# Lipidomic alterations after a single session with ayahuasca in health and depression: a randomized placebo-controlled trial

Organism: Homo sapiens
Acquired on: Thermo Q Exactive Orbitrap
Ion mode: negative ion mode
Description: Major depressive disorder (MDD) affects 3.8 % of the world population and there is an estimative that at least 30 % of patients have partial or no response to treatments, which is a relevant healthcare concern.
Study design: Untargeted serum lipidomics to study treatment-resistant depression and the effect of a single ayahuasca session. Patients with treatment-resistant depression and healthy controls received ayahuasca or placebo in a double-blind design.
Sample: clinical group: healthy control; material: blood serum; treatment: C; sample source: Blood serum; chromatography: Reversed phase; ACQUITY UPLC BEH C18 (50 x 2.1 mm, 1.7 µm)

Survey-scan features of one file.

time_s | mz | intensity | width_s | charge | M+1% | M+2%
639 | 356.9750 | 4.7e5 | 36 | - | - | -
639 | 256.9461 | 4.4e5 | 36 | - | - | -
639 | 445.2577 | 4.2e5 | 31 | - | - | -
639 | 418.9676 | 3.9e5 | 17 | - | - | -
639 | 289.1660 | 3.4e5 | 45 | - | - | -
639 | 630.3422 | 3.2e5 | 30 | - | - | -
639 | 328.8849 | 3.0e5 | 36 | - | - | -
639 | 360.0172 | 2.9e5 | 9 | - | - | -
639 | 113.0608 | 2.4e5 | 8 | - | - | -
640 | 334.9930 | 3.3e5 | 48 | - | - | -
640 | 314.9806 | 2.8e5 | 45 | - | - | -
640 | 150.0019 | 2.7e5 | 18 | - | - | -
640 | 140.9723 | 2.4e5 | 35 | - | - | -
640 | 354.9257 | 2.2e5 | 6 | - | - | -
640 | 597.2176 | 1.9e5 | 13 | - | - | -
640 | 670.5745 | 3.8e5 | 18 | - | - | -
640 | 668.6032 | 3.6e5 | 24 | - | - | -
640 | 608.4543 | 3.2e5 | 3 | - | - | -
640 | 378.9852 | 2.7e5 | 11 | - | - | -
640 | 713.3016 | 2.7e5 | 16 | - | - | -
640 | 447.3331 | 2.6e5 | 11 | - | - | -
640 | 397.9310 | 2.5e5 | 6 | - | - | -
641 | 643.5550 | 4.7e5 | 59 | - | - | -
641 | 769.3666 | 3.8e5 | 20 | - | - | -
641 | 372.8865 | 3.3e5 | 36 | - | - | -
641 | 621.0018 | 2.9e5 | 48 | - | - | -
641 | 332.8841 | 2.5e5 | 10 | - | - | -
641 | 749.6668 | 2.3e5 | 4 | - | - | -
641 | 703.6610 | 2.2e5 | 11 | - | - | -
641 | 287.9118 | 1.9e5 | 6 | - | - | -
642 | 456.9342 | 2.7e5 | 6 | - | - | -
642 | 500.9166 | 2.5e5 | 13 | - | - | -
642 | 314.8735 | 2.0e5 | 8 | - | - | -
642 | 483.0018 | 2.8e5 | 9 | - | - | -
642 | 361.0125 | 2.2e5 | 4 | - | - | -
643 | 285.0264 | 3.4e5 | 29 | - | - | -
643 | 459.3276 | 3.4e5 | 28 | - | - | -
643 | 229.1081 | 2.4e5 | 14 | - | - | -
643 | 187.1340 | 2.1e5 | 6 | - | - | -
643 | 437.0261 | 2.0e5 | 8 | - | - | -
643 | 568.9481 | 1.7e5 | 5 | - | - | -
644 | 492.9624 | 4.1e5 | 14 | - | - | -
644 | 484.3130 | 3.3e5 | 17 | - | - | -
644 | 517.3001 | 2.9e5 | 12 | - | - | -
644 | 172.1425 | 2.2e5 | 5 | - | - | -
644 | 125.0432 | 2.1e5 | 4 | - | - | -
645 | 705.6763 | 3.8e5 | 11 | 1 | 56 | -
645 | 875.3017 | 3.4e5 | 23 | 1 | 61 | -
645 | 183.1026 | 2.4e5 | 26 | - | - | -
645 | 239.0959 | 2.2e5 | 4 | - | - | -
645 | 389.2905 | 1.8e5 | 4 | - | - | -
645 | 174.9925 | 2.4e5 | 13 | - | - | -
646 | 284.0305 | 3.9e5 | 38 | - | - | -
647 | 874.3043 | 3.1e5 | 15 | - | - | -
647 | 651.2468 | 3.0e5 | 6 | - | - | -
647 | 487.2906 | 2.7e5 | 30 | - | - | -
647 | 653.4927 | 2.5e5 | 3 | - | - | -
647 | 749.7024 | 3.9e5 | 6 | - | - | -
647 | 819.5954 | 3.4e5 | 19 | - | - | -
647 | 228.2049 | 3.0e5 | 4 | - | - | -
647 | 381.2625 | 2.3e5 | 8 | - | - | -
647 | 178.9431 | 2.1e5 | 9 | - | - | -
648 | 141.0226 | 4.5e5 | 44 | - | - | -
648 | 360.0168 | 2.7e5 | 8 | - | - | -
648 | 475.2549 | 2.5e5 | 4 | - | - | -
648 | 217.0884 | 2.5e5 | 9 | - | - | -
648 | 598.9389 | 2.5e5 | 9 | - | - | -
648 | 203.9828 | 2.2e5 | 9 | - | - | -
648 | 449.0978 | 2.2e5 | 6 | - | - | -
648 | 345.1922 | 2.1e5 | 9 | - | - | -
649 | 280.9789 | 2.9e5 | 14 | - | - | -
649 | 541.3479 | 2.4e5 | 5 | - | - | -
649 | 561.3267 | 2.4e5 | 4 | - | - | -
649 | 433.2084 | 2.4e5 | 6 | - | - | -
649 | 445.2436 | 2.2e5 | 11 | - | - | -
649 | 423.2607 | 2.0e5 | 5 | - | - | -
649 | 223.0284 | 1.6e5 | 5 | - | - | -
650 | 873.3034 | 4.7e5 | 16 | - | - | -
650 | 478.9855 | 2.8e5 | 9 | - | - | -
650 | 391.1976 | 2.6e5 | 9 | - | - | -
650 | 437.2762 | 2.2e5 | 6 | - | - | -
650 | 351.2210 | 4.5e5 | 72 | - | - | -
650 | 478.9340 | 4.3e5 | 34 | - | - | -
651 | 257.0519 | 2.5e5 | 8 | - | - | -
651 | 437.0266 | 2.3e5 | 9 | - | - | -
651 | 716.5933 | 2.1e5 | 4 | - | - | -
651 | 353.3427 | 2.1e5 | 9 | - | - | -
652 | 301.0108 | 3.4e5 | 31 | - | - | -
652 | 605.4634 | 3.2e5 | 10 | - | - | -
652 | 345.2283 | 2.6e5 | 14 | - | - | -
652 | 416.9419 | 2.5e5 | 33 | - | - | -
652 | 661.5257 | 2.3e5 | 9 | - | - | -
652 | 660.5535 | 2.2e5 | 13 | - | - | -
652 | 140.9722 | 2.1e5 | 21 | - | - | -
652 | 841.5777 | 2.1e5 | 4 | - | - | -
652 | 350.9479 | 3.2e5 | 38 | - | - | -
652 | 323.2209 | 2.7e5 | 16 | - | - | -
652 | 275.0265 | 2.5e5 | 14 | - | - | -
652 | 647.6349 | 2.4e5 | 3 | - | - | -
653 | 745.7077 | 2.6e5 | 9 | - | - | -
653 | 327.1452 | 2.3e5 | 8 | - | - | -
653 | 204.0000 | 2.2e5 | 8 | - | - | -
654 | 747.7236 | 4.4e5 | 11 | - | - | -
654 | 531.2843 | 3.1e5 | 61 | - | - | -
654 | 456.9349 | 2.4e5 | 14 | - | - | -
654 | 401.9996 | 2.2e5 | 9 | - | - | -
655 | 302.9992 | 3.7e5 | 68 | - | - | -
655 | 764.5238 | 3.0e5 | 7 | - | - | -
655 | 461.2396 | 2.3e5 | 13 | - | - | -
655 | 429.2497 | 1.9e5 | 7 | - | - | -
655 | 314.9159 | 1.9e5 | 7 | - | - | -
656 | 416.9760 | 4.0e5 | 49 | - | - | -
656 | 791.7498 | 2.8e5 | 6 | - | - | -
656 | 255.1240 | 2.4e5 | 17 | - | - | -
656 | 447.2715 | 2.3e5 | 5 | - | - | -
656 | 303.1814 | 1.7e5 | 6 | - | - | -
657 | 529.4629 | 4.7e5 | 4 | - | - | -
657 | 610.3885 | 4.5e5 | 18 | - | - | -
657 | 229.1445 | 2.2e5 | 7 | - | - | -
657 | 305.1609 | 2.2e5 | 12 | - | - | -
657 | 203.0297 | 1.9e5 | 13 | - | - | -
657 | 112.0016 | 1.8e5 | 5 | - | - | -
657 | 225.1132 | 2.6e5 | 9 | - | - | -
657 | 478.9862 | 2.2e5 | 7 | - | - | -
658 | 315.1816 | 2.7e5 | 7 | - | - | -
658 | 290.8837 | 2.3e5 | 5 | - | - | -
658 | 433.2082 | 2.0e5 | 4 | - | - | -
659 | 437.4367 | 3.8e5 | 18 | - | - | -
659 | 631.5074 | 2.7e5 | 4 | - | - | -
659 | 381.2630 | 2.4e5 | 3 | - | - | -
659 | 141.0613 | 2.1e5 | 10 | - | - | -
659 | 389.2908 | 2.0e5 | 8 | - | - | -
659 | 748.7272 | 1.9e5 | 7 | - | - | -
659 | 484.3133 | 1.6e5 | 5 | - | - | -
660 | 297.0081 | 3.6e5 | 59 | - | - | -
660 | 301.1294 | 3.0e5 | 16 | - | - | -
660 | 503.2868 | 2.0e5 | 8 | - | - | -
660 | 202.0294 | 3.7e5 | 4 | - | - | -
660 | 228.0454 | 2.9e5 | 9 | - | - | -
660 | 925.8105 | 2.6e5 | 6 | - | - | -
660 | 490.8735 | 2.2e5 | 5 | - | - | -
661 | 680.6199 | 3.6e5 | 4 | - | - | -
661 | 759.4038 | 2.7e5 | 18 | - | - | -
661 | 651.2469 | 2.3e5 | 16 | - | - | -
661 | 399.2025 | 2.2e5 | 6 | - | - | -
662 | 709.6103 | 4.0e5 | 3 | - | - | -
662 | 378.9853 | 2.5e5 | 6 | - | - | -
662 | 203.9828 | 2.4e5 | 13 | - | - | -
662 | 338.2396 | 2.0e5 | 8 | - | - | -
662 | 257.2124 | 2.4e5 | 5 | - | - | -
662 | 787.7549 | 2.3e5 | 6 | - | - | -
662 | 202.9971 | 2.3e5 | 5 | - | - | -
663 | 789.7702 | 3.3e5 | 7 | - | - | -
663 | 309.1739 | 2.8e5 | 6 | - | - | -
663 | 828.5174 | 2.0e5 | 4 | - | - | -
664 | 931.5142 | 3.2e5 | 6 | - | - | -
664 | 875.5716 | 3.1e5 | 16 | - | - | -
664 | 287.0448 | 2.7e5 | 57 | - | - | -
664 | 396.9831 | 2.6e5 | 6 | - | - | -
664 | 561.3271 | 2.0e5 | 8 | - | - | -
665 | 914.5590 | 3.9e5 | 16 | - | - | -
665 | 536.5498 | 3.3e5 | 9 | - | - | -
665 | 237.9929 | 2.5e5 | 14 | - | - | -
665 | 150.0018 | 2.4e5 | 9 | - | - | -
665 | 839.5745 | 4.6e5 | 15 | - | - | -
665 | 151.0400 | 2.5e5 | 11 | - | - | -
665 | 298.2470 | 2.0e5 | 5 | - | - | -
666 | 714.5082 | 4.4e5 | 10 | - | - | -
666 | 708.6527 | 2.8e5 | 6 | - | - | -
666 | 834.5455 | 2.5e5 | 12 | - | - | -
666 | 854.5370 | 2.3e5 | 6 | - | - | -
667 | 287.1505 | 2.3e5 | 5 | - | - | -
667 | 217.0878 | 2.1e5 | 22 | - | - | -
667 | 173.1182 | 2.0e5 | 4 | - | - | -
667 | 749.5534 | 4.7e5 | 5 | - | - | -
667 | 301.0108 | 2.5e5 | 27 | - | - | -
668 | 285.1346 | 2.8e5 | 6 | - | - | -
668 | 889.5123 | 2.3e5 | 6 | - | - | -
668 | 200.1738 | 2.0e5 | 6 | - | - | -
668 | 457.2446 | 1.9e5 | 5 | - | - | -
669 | 795.5692 | 4.5e5 | 16 | - | - | -
669 | 750.5566 | 4.2e5 | 5 | - | - | -
669 | 877.5312 | 3.3e5 | 13 | - | - | -
669 | 1007.5847 | 3.0e5 | 10 | - | - | -
669 | 213.0156 | 2.8e5 | 7 | - | - | -
669 | 125.0432 | 2.6e5 | 22 | - | - | -
669 | 301.2021 | 2.2e5 | 11 | - | - | -
669 | 429.2497 | 2.2e5 | 9 | - | - | -
670 | 859.5670 | 4.6e5 | 16 | - | - | -
670 | 919.5683 | 3.3e5 | 8 | - | - | -
670 | 1003.6067 | 2.8e5 | 11 | - | - | -
670 | 1043.5286 | 2.7e5 | 9 | - | - | -
670 | 876.5741 | 2.4e5 | 11 | - | - | -
670 | 209.0671 | 2.3e5 | 9 | - | - | -
670 | 881.6218 | 3.6e5 | 14 | - | - | -
670 | 1063.5739 | 2.7e5 | 6 | - | - | -
670 | 264.1607 | 2.2e5 | 6 | - | - | -
670 | 313.1746 | 2.0e5 | 12 | - | - | -
671 | 358.9620 | 2.8e5 | 82 | - | - | -
671 | 748.5841 | 2.7e5 | 11 | - | - | -
671 | 224.0233 | 2.2e5 | 6 | - | - | -
671 | 531.3176 | 2.0e5 | 7 | - | - | -
672 | 1003.5529 | 4.3e5 | 16 | 1 | 74 | -
672 | 1076.5928 | 2.2e5 | 4 | - | - | -
672 | 365.1375 | 2.0e5 | 7 | - | - | -
672 | 341.2697 | 1.8e5 | 6 | - | - | -
672 | 1042.5296 | 3.9e5 | 15 | - | - | -
672 | 466.4713 | 2.3e5 | 9 | - | - | -
672 | 385.2236 | 1.9e5 | 8 | - | - | -
672 | 141.0617 | 1.8e5 | 9 | - | - | -
673 | 141.0110 | 3.9e5 | 9 | - | - | -
673 | 1004.6098 | 2.8e5 | 11 | - | - | -
673 | 1008.5848 | 2.5e5 | 6 | - | - | -
673 | 399.2389 | 2.2e5 | 4 | - | - | -
675 | 183.1026 | 3.1e5 | 18 | - | - | -
675 | 173.1182 | 3.0e5 | 11 | - | - | -
675 | 882.6252 | 2.6e5 | 9 | - | - | -
675 | 448.9970 | 2.4e5 | 9 | - | - | -
675 | 188.0354 | 2.1e5 | 7 | - | - | -
675 | 549.5254 | 3.2e5 | 66 | - | - | -
675 | 280.9789 | 2.6e5 | 10 | - | - | -
675 | 313.1295 | 2.2e5 | 4 | - | - | -
675 | 291.0077 | 2.1e5 | 9 | - | - | -
675 | 140.9725 | 1.8e5 | 4 | - | - | -
676 | 216.9920 | 4.2e5 | 41 | - | - | -
676 | 198.9756 | 2.7e5 | 20 | - | - | -
676 | 977.9216 | 2.5e5 | 14 | - | - | -
677 | 849.6319 | 4.3e5 | 19 | 1 | 72 | -
677 | 215.1652 | 2.8e5 | 14 | - | - | -
677 | 517.3017 | 2.3e5 | 14 | - | - | -
677 | 135.0452 | 2.1e5 | 3 | - | - | -
677 | 747.5822 | 3.8e5 | 19 | - | - | -
677 | 1075.5924 | 3.1e5 | 12 | - | - | -
677 | 419.2655 | 2.8e5 | 6 | - | - | -
677 | 389.2908 | 2.0e5 | 12 | - | - | -
678 | 447.2712 | 3.1e5 | 52 | - | - | -
679 | 871.5927 | 4.3e5 | 8 | 1 | 50 | 76
679 | 479.4836 | 3.7e5 | 17 | - | - | -
679 | 269.1396 | 3.0e5 | 101 | - | - | -
679 | 804.5157 | 2.5e5 | 6 | - | - | -
679 | 127.0400 | 2.1e5 | 4 | - | - | -
679 | 651.2469 | 1.6e5 | 4 | - | - | -
680 | 687.3641 | 4.6e5 | 7 | - | - | -
680 | 549.5617 | 4.0e5 | 17 | - | - | -
680 | 898.6118 | 3.9e5 | 10 | - | - | -
680 | 843.8544 | 3.8e5 | 9 | 1 | 72 | -
680 | 963.5515 | 3.8e5 | 12 | - | - | -
680 | 1111.5700 | 3.4e5 | 11 | 1 | 71 | 69
680 | 464.0160 | 3.3e5 | 40 | - | - | -
680 | 531.2827 | 3.0e5 | 36 | - | - | -
680 | 669.2961 | 2.9e5 | 30 | - | - | -
680 | 367.2854 | 2.7e5 | 14 | - | - | -
680 | 509.3548 | 2.6e5 | 9 | - | - | -
680 | 133.9917 | 2.3e5 | 28 | - | - | -
680 | 102.8510 | 2.1e5 | 3 | - | - | -
680 | 325.2008 | 1.7e5 | 9 | - | - | -
680 | 457.9990 | 3.2e5 | 43 | - | - | -
680 | 224.0233 | 2.7e5 | 16 | - | - | -
680 | 489.1911 | 2.2e5 | 24 | - | - | -
680 | 357.2284 | 1.9e5 | 5 | - | - | -
681 | 634.6592 | 4.3e5 | 8 | - | - | -
681 | 406.2889 | 2.5e5 | 10 | - | - | -
681 | 343.1400 | 2.5e5 | 4 | - | - | -
681 | 377.9671 | 2.2e5 | 4 | - | - | -
681 | 336.9647 | 1.8e5 | 6 | - | - | -
682 | 193.9621 | 2.0e5 | 7 | - | - | -
683 | 306.0267 | 2.5e5 | 16 | - | - | -
683 | 297.1348 | 2.5e5 | 17 | - | - | -
683 | 280.9789 | 3.8e5 | 43 | - | - | -
684 | 885.9005 | 2.9e5 | 8 | - | - | -
684 | 383.1437 | 2.6e5 | 33 | - | - | -
684 | 270.9262 | 2.5e5 | 9 | - | - | -
684 | 141.0921 | 1.8e5 | 7 | - | - | -
684 | 291.1451 | 1.6e5 | 5 | - | - | -
684 | 283.2283 | 1.6e5 | 5 | - | - | -
685 | 445.2080 | 2.4e5 | 42 | - | - | -
685 | 231.0875 | 2.4e5 | 5 | - | - | -
685 | 387.2392 | 2.3e5 | 8 | - | - | -
685 | 229.1809 | 2.2e5 | 10 | - | - | -
685 | 127.0765 | 2.0e5 | 4 | - | - | -
685 | 409.3324 | 2.0e5 | 5 | - | - | -
685 | 203.0926 | 1.9e5 | 7 | - | - | -
685 | 341.1375 | 1.9e5 | 6 | - | - | -
685 | 362.9819 | 4.0e5 | 103 | - | - | -
685 | 422.3022 | 3.0e5 | 91 | - | - | -
685 | 521.5304 | 2.9e5 | 12 | - | - | -
685 | 807.6211 | 2.7e5 | 6 | - | - | -
685 | 477.3252 | 2.6e5 | 12 | - | - | -
685 | 619.3002 | 2.2e5 | 5 | - | - | -
685 | 418.2156 | 2.1e5 | 8 | - | - | -
685 | 209.0672 | 2.1e5 | 21 | - | - | -
685 | 214.1897 | 1.5e5 | 6 | - | - | -
686 | 473.2798 | 3.9e5 | 15 | - | - | -
686 | 311.1269 | 1.9e5 | 5 | - | - | -
686 | 216.9180 | 1.7e5 | 12 | - | - | -
687 | 700.6177 | 3.1e5 | 16 | - | - | -
687 | 276.9589 | 2.9e5 | 76 | - | - | -
687 | 535.5464 | 2.1e5 | 9 | - | - | -
687 | 501.2707 | 1.9e5 | 8 | - | - | -
688 | 523.2562 | 3.3e5 | 12 | - | - | -
688 | 465.2730 | 1.8e5 | 7 | - | - | -
689 | 141.0124 | 2.1e5 | 12 | - | - | -
690 | 699.6153 | 4.2e5 | 22 | - | - | -
690 | 703.7336 | 3.9e5 | 9 | 1 | 59 | -
690 | 299.2228 | 2.4e5 | 9 | - | - | -
690 | 208.0156 | 2.3e5 | 10 | - | - | -
690 | 297.0081 | 2.2e5 | 7 | - | - | -
690 | 410.1631 | 1.8e5 | 12 | - | - | -
690 | 927.9477 | 1.6e5 | 5 | - | - | -
691 | 215.0101 | 1.5e5 | 3 | - | - | -
691 | 202.9969 | 2.2e5 | 17 | - | - | -
691 | 140.9724 | 1.3e5 | 8 | - | - | -
692 | 141.0226 | 2.8e5 | 9 | - | - | -
692 | 337.2052 | 2.2e5 | 20 | - | - | -
692 | 165.0669 | 2.0e5 | 14 | - | - | -
692 | 253.1075 | 2.0e5 | 18 | - | - | -
692 | 241.0717 | 1.9e5 | 9 | - | - | -
692 | 131.0714 | 1.8e5 | 7 | - | - | -
692 | 297.1706 | 1.6e5 | 6 | - | - | -
693 | 717.7493 | 3.8e5 | 7 | - | - | -
693 | 471.2597 | 2.0e5 | 13 | - | - | -
693 | 377.9667 | 1.9e5 | 9 | - | - | -
693 | 281.1745 | 1.9e5 | 20 | - | - | -
693 | 197.0821 | 1.7e5 | 15 | - | - | -
693 | 238.9896 | 1.6e5 | 7 | - | - | -
693 | 141.0617 | 1.5e5 | 12 | - | - | -
693 | 257.0519 | 2.4e5 | 13 | - | - | -
693 | 848.6549 | 2.2e5 | 11 | - | - | -
693 | 257.2397 | 2.0e5 | 14 | - | - | -
693 | 214.1896 | 1.7e5 | 7 | - | - | -
693 | 377.1824 | 1.5e5 | 4 | - | - | -
694 | 438.9674 | 4.6e5 | 74 | - | - | -
694 | 718.7523 | 3.3e5 | 6 | - | - | -
694 | 267.1238 | 2.5e5 | 8 | - | - | -
694 | 365.2361 | 2.3e5 | 4 | - | - | -
694 | 411.1794 | 1.9e5 | 17 | - | - | -
694 | 318.9953 | 1.8e5 | 4 | - | - | -
695 | 591.3193 | 4.2e5 | 6 | - | - | -
695 | 670.5736 | 4.2e5 | 27 | - | - | -
695 | 643.5545 | 3.6e5 | 46 | - | - | -
695 | 745.7805 | 3.3e5 | 6 | - | - | -
695 | 687.3637 | 3.3e5 | 7 | - | - | -
695 | 213.0155 | 3.1e5 | 20 | - | - | -
695 | 661.5488 | 2.9e5 | 17 | - | - | -
695 | 540.3469 | 2.5e5 | 6 | - | - | -
695 | 545.3329 | 2.0e5 | 6 | - | - | -
695 | 385.2599 | 2.0e5 | 10 | - | - | -
695 | 283.1185 | 2.6e5 | 62 | - | - | -
695 | 459.2239 | 2.1e5 | 7 | - | - | -
695 | 476.9834 | 1.9e5 | 11 | - | - | -
696 | 353.3062 | 2.3e5 | 8 | - | - | -
696 | 577.5928 | 2.2e5 | 17 | - | - | -
696 | 431.2651 | 2.0e5 | 8 | - | - | -
696 | 415.2701 | 1.6e5 | 8 | - | - | -
696 | 380.1572 | 1.5e5 | 4 | - | - | -
697 | 206.9946 | 3.0e5 | 100 | - | - | -
697 | 759.7959 | 2.7e5 | 7 | - | - | -
697 | 397.2238 | 1.9e5 | 7 | - | - | -
697 | 321.1113 | 1.7e5 | 9 | - | - | -
698 | 531.3172 | 2.6e5 | 22 | - | - | -
698 | 150.0019 | 2.6e5 | 37 | - | - | -
698 | 143.0349 | 2.2e5 | 13 | - | - | -
698 | 329.1971 | 2.1e5 | 8 | - | - | -
698 | 319.1398 | 2.0e5 | 14 | - | - | -
698 | 591.6084 | 1.7e5 | 9 | - | - | -
698 | 433.2808 | 1.8e5 | 9 | - | - | -
699 | 559.3481 | 1.5e5 | 7 | - | - | -
699 | 193.0869 | 1.5e5 | 7 | - | - | -
700 | 418.2155 | 3.0e5 | 24 | - | - | -
700 | 165.0669 | 2.2e5 | 6 | - | - | -
700 | 424.3882 | 1.8e5 | 7 | - | - | -
701 | 343.1763 | 4.5e5 | 87 | - | - | -
701 | 507.4781 | 3.4e5 | 74 | - | - | -
701 | 170.9113 | 2.5e5 | 27 | - | - | -
701 | 787.8272 | 2.4e5 | 5 | 1 | 75 | -
701 | 100.9336 | 2.3e5 | 20 | - | - | -
701 | 439.3793 | 2.3e5 | 11 | - | - | -
701 | 441.0181 | 2.1e5 | 11 | - | - | -
701 | 627.0183 | 2.1e5 | 9 | - | - | -
701 | 320.1100 | 2.0e5 | 14 | - | - | -
701 | 182.9886 | 1.7e5 | 6 | - | - | -
701 | 141.0112 | 3.4e5 | 57 | - | - | -
701 | 473.2762 | 2.8e5 | 14 | - | - | -
701 | 389.2908 | 2.8e5 | 4 | - | - | -
701 | 144.1110 | 2.4e5 | 32 | - | - | -
701 | 494.2247 | 2.4e5 | 10 | - | - | -
701 | 515.3228 | 2.0e5 | 6 | - | - | -
702 | 469.0294 | 3.3e5 | 96 | - | - | -
702 | 391.2339 | 2.0e5 | 17 | - | - | -
702 | 267.2332 | 2.0e5 | 14 | - | - | -
703 | 285.2709 | 4.1e5 | 84 | - | - | -
703 | 117.0557 | 1.9e5 | 9 | - | - | -
703 | 203.0928 | 1.6e5 | 7 | - | - | -
703 | 289.1294 | 4.6e5 | 92 | - | - | -
703 | 309.2051 | 3.3e5 | 100 | - | - | -
703 | 408.1899 | 3.2e5 | 115 | - | - | -
703 | 335.1267 | 2.8e5 | 6 | - | - | -
703 | 801.8431 | 2.8e5 | 4 | - | - | -
703 | 141.0226 | 2.8e5 | 25 | - | - | -
703 | 517.3015 | 2.7e5 | 56 | - | - | -
